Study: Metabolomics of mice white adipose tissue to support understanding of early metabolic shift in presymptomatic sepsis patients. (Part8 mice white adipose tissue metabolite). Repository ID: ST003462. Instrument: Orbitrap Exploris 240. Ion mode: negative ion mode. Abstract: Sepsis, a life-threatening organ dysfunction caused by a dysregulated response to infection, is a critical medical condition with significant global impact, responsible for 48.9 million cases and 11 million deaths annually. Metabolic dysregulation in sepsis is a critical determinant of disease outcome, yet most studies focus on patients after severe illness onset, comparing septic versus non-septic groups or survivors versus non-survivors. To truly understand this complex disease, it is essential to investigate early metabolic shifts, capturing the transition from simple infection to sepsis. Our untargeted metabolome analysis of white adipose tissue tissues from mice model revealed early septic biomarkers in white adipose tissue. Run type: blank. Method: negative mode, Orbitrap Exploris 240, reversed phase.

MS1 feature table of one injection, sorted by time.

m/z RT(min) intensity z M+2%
343.893 11.37 3.1e4 - -
294.880 11.38 3.8e4 - -
525.772 11.38 3.5e4 - -
407.879 11.38 3.1e4 - -
337.875 11.38 2.5e4 - -
288.936 11.39 4.5e4 - -
398.887 11.39 4.3e4 - -
187.098 11.39 3.7e4 - -
276.896 11.39 3.4e4 - -
250.900 11.39 3.2e4 - -
261.881 11.39 3.1e4 - -
237.959 11.39 2.9e4 - -
350.858 11.39 2.9e4 - -
262.858 11.39 2.8e4 - -
608.736 11.40 3.4e4 - -
404.954 11.40 3.3e4 - -
624.707 11.41 4.2e4 - -
146.884 11.41 3.7e4 - -
330.899 11.41 3.1e4 - -
507.876 11.42 3.8e4 - -
538.801 11.42 3.7e4 - -
538.826 11.42 3.2e4 - -
201.867 11.44 4.8e4 - -
114.949 11.44 4.3e4 - -
142.929 11.44 3.8e4 - -
136.892 11.44 3.8e4 - -
330.827 11.44 3.1e4 - -
219.951 11.45 1.1e5 - -
511.827 11.45 6.9e4 - -
468.817 11.45 4.6e4 - -
496.790 11.45 4.5e4 - -
305.870 11.45 4.0e4 - -
203.074 11.45 3.8e4 - -
131.944 11.45 3.4e4 - -
178.961 11.45 3.4e4 - -
348.839 11.45 3.4e4 - -
756.740 11.45 3.3e4 - -
602.766 11.45 3.0e4 - -
340.203 11.45 2.8e4 - -
175.962 11.46 6.9e4 - -
204.974 11.46 4.3e4 - -
130.984 11.46 3.6e4 - -
556.720 11.46 3.3e4 - -
617.768 11.46 3.3e4 - -
177.962 11.46 2.9e4 - -
290.890 11.46 2.9e4 - -
597.790 11.46 2.7e4 - -
147.939 11.47 4.2e4 - -
193.997 11.47 3.1e4 - -
611.717 11.47 2.7e4 - -
860.677 11.47 2.7e4 - -
123.911 11.47 2.6e4 - -
188.888 11.48 5.0e4 - -
149.004 11.48 4.1e4 - -
535.807 11.48 4.0e4 - -
208.977 11.48 3.6e4 - -
172.893 11.48 3.6e4 - -
527.808 11.48 3.5e4 - -
147.942 11.48 3.5e4 - -
518.831 11.49 4.1e4 - -
732.750 11.49 3.3e4 - -
561.865 11.50 3.4e4 - -
187.098 11.50 3.2e4 - -
199.887 11.51 4.4e4 - -
271.874 11.51 4.2e4 - -
293.179 11.51 2.9e4 - -
318.872 11.51 2.8e4 - -
219.951 11.52 1.1e5 - -
250.884 11.52 4.7e4 - -
598.854 11.52 3.7e4 - -
641.776 11.52 3.3e4 - -
162.934 11.52 3.1e4 - -
137.896 11.52 3.0e4 - -
392.893 11.52 2.7e4 - -
308.864 11.53 4.4e4 - -
218.952 11.53 4.2e4 - -
790.696 11.53 3.6e4 - -
766.694 11.53 3.2e4 - -
86.947 11.53 3.2e4 - -
217.859 11.53 3.0e4 - -
342.825 11.53 2.9e4 - -
147.935 11.55 3.6e4 - -
384.874 11.55 3.6e4 - -
219.951 11.56 1.1e5 - -
156.895 11.56 2.9e4 - -
292.883 11.56 2.8e4 - -
271.228 11.57 4.1e4 - -
679.704 11.57 4.0e4 - -
173.876 11.57 3.7e4 - -
454.135 11.57 3.6e4 - -
318.799 11.57 3.6e4 - -
437.814 11.57 3.5e4 - -
319.890 11.58 4.0e4 - -
202.929 11.58 4.0e4 - -
189.940 11.58 3.5e4 - -
178.949 11.58 3.3e4 - -
179.014 11.58 3.1e4 - -
177.962 11.58 2.7e4 - -
102.934 11.59 7.4e4 - -
660.824 11.59 4.7e4 - -
495.792 11.59 2.9e4 - -
344.864 11.59 2.8e4 - -
466.797 11.59 2.6e4 - -
519.778 11.60 4.4e4 - -
325.907 11.60 3.8e4 - -
170.833 11.60 3.7e4 - -
860.679 11.60 3.3e4 - -
220.945 11.60 2.9e4 - -
385.163 11.61 3.5e4 - -
340.203 11.61 3.3e4 - -
199.894 11.61 2.7e4 - -
224.909 11.62 4.5e4 - -
89.941 11.62 4.2e4 - -
778.711 11.62 3.9e4 - -
483.792 11.62 3.7e4 - -
451.808 11.62 3.7e4 - -
407.879 11.62 3.7e4 - -
500.784 11.62 3.6e4 - -
118.993 11.62 3.3e4 - -
535.807 11.62 3.1e4 - -
238.858 11.62 3.1e4 - -
276.896 11.62 3.1e4 - -
102.942 11.62 3.0e4 - -
355.850 11.62 2.8e4 - -
482.810 11.62 2.7e4 - -
278.890 11.63 5.2e4 - -
619.767 11.63 4.8e4 - -
302.874 11.63 4.6e4 - -
414.851 11.63 3.8e4 - -
597.790 11.63 3.1e4 - -
187.873 11.63 2.9e4 - -
262.858 11.63 2.8e4 - -
165.894 11.64 3.5e4 - -
123.911 11.64 2.9e4 - -
188.888 11.65 4.8e4 - -
257.919 11.65 4.6e4 - -
175.958 11.65 4.1e4 - -
187.889 11.65 3.6e4 - -
209.929 11.65 2.8e4 - -
511.818 11.67 3.8e4 - -
154.974 11.67 3.6e4 - -
172.894 11.67 3.6e4 - -
372.901 11.68 4.3e4 - -
285.853 11.68 4.0e4 - -
339.233 11.68 3.8e4 - -
756.740 11.68 3.5e4 - -
225.799 11.68 3.3e4 - -
319.890 11.68 3.3e4 - -
550.799 11.68 3.2e4 - -
128.871 11.68 3.1e4 - -
433.871 11.68 2.8e4 - -
195.855 11.68 2.6e4 - -
669.749 11.69 4.0e4 - -
576.863 11.69 3.5e4 - -
418.846 11.69 3.5e4 - -
426.103 11.69 3.4e4 - -
318.891 11.69 2.8e4 - -
462.878 11.70 6.8e4 - -
184.890 11.70 4.2e4 - -
744.785 11.70 3.4e4 - -
173.876 11.70 3.4e4 - -
328.891 11.70 3.0e4 - -
275.880 11.70 2.8e4 - -
343.893 11.71 3.5e4 - -
598.855 11.72 4.2e4 - -
327.906 11.72 3.6e4 - -
221.842 11.72 3.5e4 - -
324.908 11.72 3.5e4 - -
293.178 11.72 3.3e4 - -
507.876 11.72 3.3e4 - -
256.867 11.72 3.2e4 - -
299.825 11.72 3.0e4 - -
608.736 11.72 2.9e4 - -
306.908 11.72 2.9e4 - -
392.869 11.72 2.6e4 - -
180.919 11.73 2.8e4 - -
380.922 11.74 5.0e4 - -
538.801 11.74 3.9e4 - -
394.818 11.74 3.6e4 - -
206.966 11.74 3.3e4 - -
690.749 11.74 3.1e4 - -
347.841 11.74 2.8e4 - -
236.920 11.74 2.6e4 - -
680.058 11.75 9.6e4 1 41
672.027 11.75 3.6e4 - -
101.981 11.75 3.2e4 - -
454.135 11.75 2.7e4 - -
102.934 11.76 9.4e4 - -
670.029 11.76 5.5e4 - -
131.944 11.76 4.1e4 - -
89.941 11.76 4.0e4 - -
156.895 11.76 4.0e4 - -
248.922 11.76 3.3e4 - -
330.827 11.76 3.3e4 - -
450.842 11.76 3.2e4 - -
217.859 11.76 2.9e4 - -
187.947 11.76 2.8e4 - -
793.690 11.78 5.3e4 - -
114.949 11.78 4.9e4 - -
171.947 11.78 3.5e4 - -
